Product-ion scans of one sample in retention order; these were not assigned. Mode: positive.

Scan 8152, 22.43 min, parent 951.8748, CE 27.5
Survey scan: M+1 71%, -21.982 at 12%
(951.873 999) (91.954 207) (71.086 145) (95.086 139) (91.948 136) (81.070 123) (678.643 115) (109.102 88) (97.101 76) (85.101 74) (565.357 66) (580.898 66) (83.086 63) (531.323 57) (328.104 55) (156.074 53)

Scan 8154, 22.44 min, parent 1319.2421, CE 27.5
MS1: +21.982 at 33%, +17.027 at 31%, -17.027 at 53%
(369.353 999) (91.949 422) (1119.265 151) (161.133 126) (267.027 120) (214.843 118) (102.070 91)

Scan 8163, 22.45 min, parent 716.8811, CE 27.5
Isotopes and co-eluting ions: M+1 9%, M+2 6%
(91.953 999) (240.969 551) (91.948 388) (226.953 384) (530.592 337) (581.749 333) (104.941 325) (280.154 302) (140.094 291) (416.284 283)

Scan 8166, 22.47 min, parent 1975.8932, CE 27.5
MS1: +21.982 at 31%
(369.352 999) (370.357 307) (243.212 165) (352.278 143) (147.117 132) (191.603 126) (161.133 112)

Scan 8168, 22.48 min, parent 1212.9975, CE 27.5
(369.351 999) (91.950 932) (147.117 695) (197.081 598) (109.102 421) (526.554 400) (553.767 384) (890.990 374) (509.414 371) (184.075 370) (407.761 350) (159.941 325)

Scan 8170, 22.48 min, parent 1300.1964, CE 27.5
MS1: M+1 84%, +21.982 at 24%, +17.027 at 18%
(955.295 999) (1185.854 860) (345.725 852) (354.975 818) (91.951 749) (836.719 736) (336.322 711) (114.945 706)

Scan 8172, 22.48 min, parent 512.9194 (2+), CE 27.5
(91.952 999) (625.352 471) (354.476 463) (387.517 453) (528.347 424) (277.518 399) (147.883 397) (416.783 388) (123.098 371) (247.623 363) (198.940 356) (205.900 347)

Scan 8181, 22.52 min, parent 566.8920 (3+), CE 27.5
(226.951 999) (717.083 723) (712.095 693) (390.257 652) (369.689 647) (387.392 579) (401.586 572) (220.183 544) (199.484 510) (119.669 408)

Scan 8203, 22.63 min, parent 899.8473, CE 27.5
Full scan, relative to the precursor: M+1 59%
(899.841 999) (91.949 304) (91.955 227) (531.437 179) (258.026 160) (85.102 152) (836.906 152) (656.692 151) (579.887 148) (299.007 144) (352.188 140) (151.901 137) (467.808 137) (115.085 135) (263.734 130) (121.939 114)

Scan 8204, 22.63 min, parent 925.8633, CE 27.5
(91.949 999) (557.453 762) (91.955 277) (548.818 220) (667.419 193) (525.553 192) (427.896 191) (215.151 171) (90.028 169) (92.862 161)

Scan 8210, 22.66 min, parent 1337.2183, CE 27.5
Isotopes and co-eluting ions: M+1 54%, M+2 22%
(1337.205 999) (525.183 549) (94.597 515) (219.302 504) (613.180 504) (115.502 499)

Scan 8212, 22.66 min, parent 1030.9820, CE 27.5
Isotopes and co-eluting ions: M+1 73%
(91.955 999) (91.949 872) (731.688 752) (95.086 649) (944.913 503) (109.101 501) (276.196 467) (913.176 457) (803.812 449) (98.891 346)

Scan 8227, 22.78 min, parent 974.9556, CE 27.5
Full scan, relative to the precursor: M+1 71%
(91.949 999) (226.952 887) (958.327 466) (71.086 420) (615.903 355) (85.102 352) (362.928 337) (188.041 326) (107.944 268)

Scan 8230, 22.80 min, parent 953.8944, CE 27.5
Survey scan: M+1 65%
(953.891 999) (91.950 284) (585.484 254) (226.004 75) (544.157 62) (300.864 60) (88.942 55)

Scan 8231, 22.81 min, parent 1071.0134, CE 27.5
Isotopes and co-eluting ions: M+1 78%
(91.954 999) (771.720 926) (575.503 907) (91.948 715) (81.070 663) (97.102 615) (95.086 604) (799.751 465) (121.102 418) (534.841 393) (83.086 385) (468.385 363) (296.246 350) (739.489 339) (109.102 330) (217.817 328) (145.825 308)

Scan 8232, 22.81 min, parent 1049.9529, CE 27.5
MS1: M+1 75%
(1049.945 999) (91.951 356) (226.952 145) (543.438 122) (870.598 122) (627.678 120) (109.112 95)

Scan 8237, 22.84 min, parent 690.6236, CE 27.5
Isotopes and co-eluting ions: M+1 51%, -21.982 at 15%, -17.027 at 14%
(91.952 999) (522.266 275) (389.345 259) (237.270 251) (532.324 248) (127.154 191)

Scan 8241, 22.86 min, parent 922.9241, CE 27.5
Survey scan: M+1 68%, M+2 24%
(71.086 999) (91.952 811) (85.102 784) (616.633 772) (279.885 729) (725.765 689) (309.149 679) (462.539 670) (709.960 662) (536.582 652) (713.685 639) (144.186 617) (853.759 595) (321.698 587) (115.039 544)

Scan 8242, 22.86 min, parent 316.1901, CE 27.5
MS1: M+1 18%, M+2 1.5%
(316.189 999) (91.952 145) (260.126 40) (176.948 31) (292.106 30) (270.206 30) (53.055 21)

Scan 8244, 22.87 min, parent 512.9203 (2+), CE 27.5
(91.949 999) (631.158 610) (91.954 575) (348.557 554) (229.168 545) (355.411 527) (422.713 527) (528.963 515) (240.968 496) (128.623 489) (117.358 476) (87.691 469) (121.480 462) (84.488 445) (87.662 429)

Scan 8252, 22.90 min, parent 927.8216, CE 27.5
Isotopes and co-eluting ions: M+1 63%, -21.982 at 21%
(927.832 999) (559.473 963) (91.951 479) (103.945 132) (389.469 122)

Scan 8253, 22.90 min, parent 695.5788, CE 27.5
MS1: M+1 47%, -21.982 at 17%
(695.577 999) (327.231 974) (91.949 330) (66.919 107) (79.095 102)

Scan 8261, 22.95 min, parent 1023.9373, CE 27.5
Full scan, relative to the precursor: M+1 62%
(91.951 999) (1023.927 790) (580.234 259) (148.074 244) (952.227 231) (785.666 222) (386.316 211) (415.968 203) (475.917 198) (517.864 193) (82.946 165)

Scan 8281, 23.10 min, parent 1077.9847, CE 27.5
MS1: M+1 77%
(1077.980 999) (91.954 232) (91.948 209) (184.074 79) (431.385 77) (186.846 69)

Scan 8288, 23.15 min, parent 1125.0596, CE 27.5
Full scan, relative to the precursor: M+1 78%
(91.951 999) (767.023 683) (543.688 631) (226.952 610) (317.185 569) (370.108 509) (97.997 443)

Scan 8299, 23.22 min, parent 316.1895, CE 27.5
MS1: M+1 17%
(316.189 999) (260.127 54) (91.952 47) (256.265 44) (197.840 30) (169.964 28) (145.941 27) (199.919 27) (89.993 25)

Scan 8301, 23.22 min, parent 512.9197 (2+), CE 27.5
(91.950 999) (354.945 393) (190.451 390) (1004.063 389) (210.617 366) (85.845 334) (89.840 323) (216.548 322) (187.770 319) (293.332 319) (89.729 309) (89.455 309) (105.460 302)

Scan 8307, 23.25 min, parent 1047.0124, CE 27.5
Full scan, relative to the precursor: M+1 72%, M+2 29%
(91.951 999) (801.762 416) (523.467 230) (531.337 221) (226.953 206) (355.142 191) (476.539 180) (325.928 169)

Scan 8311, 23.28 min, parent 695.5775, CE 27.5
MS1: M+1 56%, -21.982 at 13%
(327.232 999) (695.576 573) (91.949 475) (91.955 435) (366.112 310) (391.000 284) (382.694 257) (206.037 249) (188.887 232) (253.753 228) (96.032 210)

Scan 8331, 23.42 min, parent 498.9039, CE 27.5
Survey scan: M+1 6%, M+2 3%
(91.952 999) (398.286 610) (165.911 577) (456.180 558) (204.199 548) (66.079 539) (466.429 530) (245.072 526)

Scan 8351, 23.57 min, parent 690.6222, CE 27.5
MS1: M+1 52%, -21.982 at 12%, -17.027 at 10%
(91.951 999) (50.729 224) (121.125 223) (120.076 219)

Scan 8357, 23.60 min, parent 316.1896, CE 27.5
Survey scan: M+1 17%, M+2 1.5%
(316.190 999) (256.265 63) (91.949 51) (260.127 50) (91.955 47) (161.141 25) (59.092 21)

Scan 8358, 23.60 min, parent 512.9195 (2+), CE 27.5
(91.949 999) (240.968 798) (681.655 765) (295.231 731) (332.705 724) (260.755 684) (671.182 672) (91.954 616) (136.324 597) (298.708 584) (174.840 570) (115.596 544) (79.373 539) (131.141 498)

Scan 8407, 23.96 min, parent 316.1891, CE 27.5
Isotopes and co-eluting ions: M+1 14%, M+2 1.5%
(316.189 999) (256.264 41) (91.950 41) (244.143 31) (245.942 27) (312.881 25) (106.871 24) (75.911 23)

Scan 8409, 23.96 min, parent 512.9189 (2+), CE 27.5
(91.951 999) (537.930 480) (725.772 435) (125.284 401) (220.537 401) (91.595 379) (234.144 376) (99.299 375) (240.967 369) (226.028 366) (113.418 365) (151.771 346) (194.188 341) (71.474 325)

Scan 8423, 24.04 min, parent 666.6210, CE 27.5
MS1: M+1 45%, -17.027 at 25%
(91.949 999) (195.230 519) (71.999 451) (151.852 435) (104.865 433) (68.050 364) (52.081 357)

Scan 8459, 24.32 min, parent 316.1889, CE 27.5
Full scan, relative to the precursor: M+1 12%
(316.189 999) (260.126 48) (256.264 41) (245.806 36) (306.280 31) (183.100 28) (70.013 26)

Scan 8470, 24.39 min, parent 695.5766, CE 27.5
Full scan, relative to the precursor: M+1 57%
(695.575 999) (327.232 986) (91.950 818) (131.829 281) (305.787 271) (265.142 246) (91.955 242) (438.912 238) (604.673 235)

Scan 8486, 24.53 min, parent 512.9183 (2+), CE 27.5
(91.953 999) (221.887 510) (82.842 440) (687.416 438) (112.247 413) (219.029 397) (155.779 394)

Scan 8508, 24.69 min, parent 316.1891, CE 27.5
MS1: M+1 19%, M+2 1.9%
(316.189 999) (91.950 49) (256.264 47) (301.114 40) (76.075 28)

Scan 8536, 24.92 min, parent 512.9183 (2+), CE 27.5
(91.954 999) (91.949 640) (139.990 533) (198.568 475) (159.379 473) (221.634 471) (422.408 471) (96.570 439) (201.165 429)

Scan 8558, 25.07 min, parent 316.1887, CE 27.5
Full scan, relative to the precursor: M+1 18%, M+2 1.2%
(316.189 999) (256.264 50) (91.952 42) (301.717 36)

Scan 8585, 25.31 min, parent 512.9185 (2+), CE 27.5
(91.949 999) (240.969 539) (339.800 475) (119.254 402) (85.978 389) (91.790 387) (155.770 380) (79.987 360) (90.377 360) (112.380 357) (100.884 352) (115.691 336)

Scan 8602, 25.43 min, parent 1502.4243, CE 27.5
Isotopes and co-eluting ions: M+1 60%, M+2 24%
(135.118 999) (109.101 876) (125.907 662) (149.133 656)

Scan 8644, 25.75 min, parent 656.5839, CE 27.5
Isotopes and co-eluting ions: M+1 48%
(91.951 999) (287.146 324) (247.008 266) (619.638 260) (242.042 259) (208.098 228)

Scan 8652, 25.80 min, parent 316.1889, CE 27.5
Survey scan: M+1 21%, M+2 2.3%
(316.189 999) (256.264 59) (260.126 50) (91.950 36) (102.056 30) (61.039 29) (110.096 29) (136.178 27) (75.089 24)

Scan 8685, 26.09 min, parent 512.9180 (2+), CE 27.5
(91.953 999) (637.560 571) (703.362 558) (492.709 548) (763.019 536) (868.885 500) (253.359 495) (102.100 457) (166.573 443) (76.025 411) (78.099 410)

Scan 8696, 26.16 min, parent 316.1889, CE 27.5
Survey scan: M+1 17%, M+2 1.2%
(316.189 999) (91.950 52) (236.018 38) (181.936 37) (132.894 35) (108.137 31) (112.983 30) (70.046 30)

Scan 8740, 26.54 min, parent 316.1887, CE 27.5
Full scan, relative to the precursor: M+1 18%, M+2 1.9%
(316.189 999) (260.126 61) (256.263 39) (91.954 34)

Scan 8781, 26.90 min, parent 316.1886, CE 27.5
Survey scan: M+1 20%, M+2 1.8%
(316.189 999) (256.265 56) (91.950 38) (260.128 35) (101.984 29) (67.019 24)

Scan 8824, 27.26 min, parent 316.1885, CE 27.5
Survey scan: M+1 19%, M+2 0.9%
(316.189 999) (256.265 57) (91.953 52) (260.128 36) (91.948 33) (283.335 32)

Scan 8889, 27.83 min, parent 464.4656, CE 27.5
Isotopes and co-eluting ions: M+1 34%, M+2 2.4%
(464.466 999) (91.949 126) (89.999 97) (91.954 92) (248.271 80)

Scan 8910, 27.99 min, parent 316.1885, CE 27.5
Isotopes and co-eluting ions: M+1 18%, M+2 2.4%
(316.189 999) (256.265 30) (91.953 27) (125.153 26) (239.751 24) (60.033 23)

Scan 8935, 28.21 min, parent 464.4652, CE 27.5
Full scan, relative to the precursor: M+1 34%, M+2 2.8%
(464.465 999) (91.954 94) (450.942 78) (91.949 72) (108.933 60) (64.089 53)

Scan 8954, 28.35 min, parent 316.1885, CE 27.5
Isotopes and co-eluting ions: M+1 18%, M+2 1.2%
(316.189 999) (91.950 47) (260.126 40) (112.125 33) (225.953 31)

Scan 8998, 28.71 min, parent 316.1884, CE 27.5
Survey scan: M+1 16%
(316.189 999) (91.951 46) (298.751 43) (256.264 40) (50.934 28)

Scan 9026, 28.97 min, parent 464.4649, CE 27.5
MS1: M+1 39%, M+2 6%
(464.467 999) (91.953 112) (406.078 70) (134.882 61) (81.115 60) (69.089 57) (72.071 54) (229.269 53) (169.129 52)

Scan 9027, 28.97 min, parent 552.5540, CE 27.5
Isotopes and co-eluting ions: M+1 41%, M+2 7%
(492.498 999) (91.948 69) (91.954 61) (492.429 58)

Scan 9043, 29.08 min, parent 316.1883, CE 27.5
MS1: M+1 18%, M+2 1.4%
(316.189 999) (260.127 73) (91.952 40) (221.246 36) (162.048 29) (67.892 23)

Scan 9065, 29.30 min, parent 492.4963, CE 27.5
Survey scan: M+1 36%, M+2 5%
(492.498 999) (91.951 164) (318.132 79) (73.924 59) (50.067 49)

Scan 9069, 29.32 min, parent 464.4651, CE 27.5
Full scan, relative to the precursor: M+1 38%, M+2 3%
(464.467 999) (91.952 214) (415.273 70) (243.107 63) (166.912 62) (125.969 58) (179.221 56)

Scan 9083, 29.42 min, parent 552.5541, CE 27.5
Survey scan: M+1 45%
(492.498 999) (492.430 49) (91.950 32) (382.272 31) (490.248 29) (143.102 29) (90.028 26)

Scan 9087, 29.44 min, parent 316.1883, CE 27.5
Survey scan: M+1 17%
(316.189 999) (91.952 65) (260.127 57) (256.264 47) (183.906 39) (207.087 36) (99.109 36) (88.059 33)

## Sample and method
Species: Mus musculus
Acquired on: Thermo Q Exactive Orbitrap
Study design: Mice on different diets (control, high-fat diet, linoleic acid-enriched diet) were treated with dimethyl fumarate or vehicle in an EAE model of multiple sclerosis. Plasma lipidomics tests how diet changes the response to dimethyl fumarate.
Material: blood plasma
Treatment: vehicle
Medium: linoleic acid-enriched diet
Sample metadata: sample source: Plasma; diet: LA
Dataset: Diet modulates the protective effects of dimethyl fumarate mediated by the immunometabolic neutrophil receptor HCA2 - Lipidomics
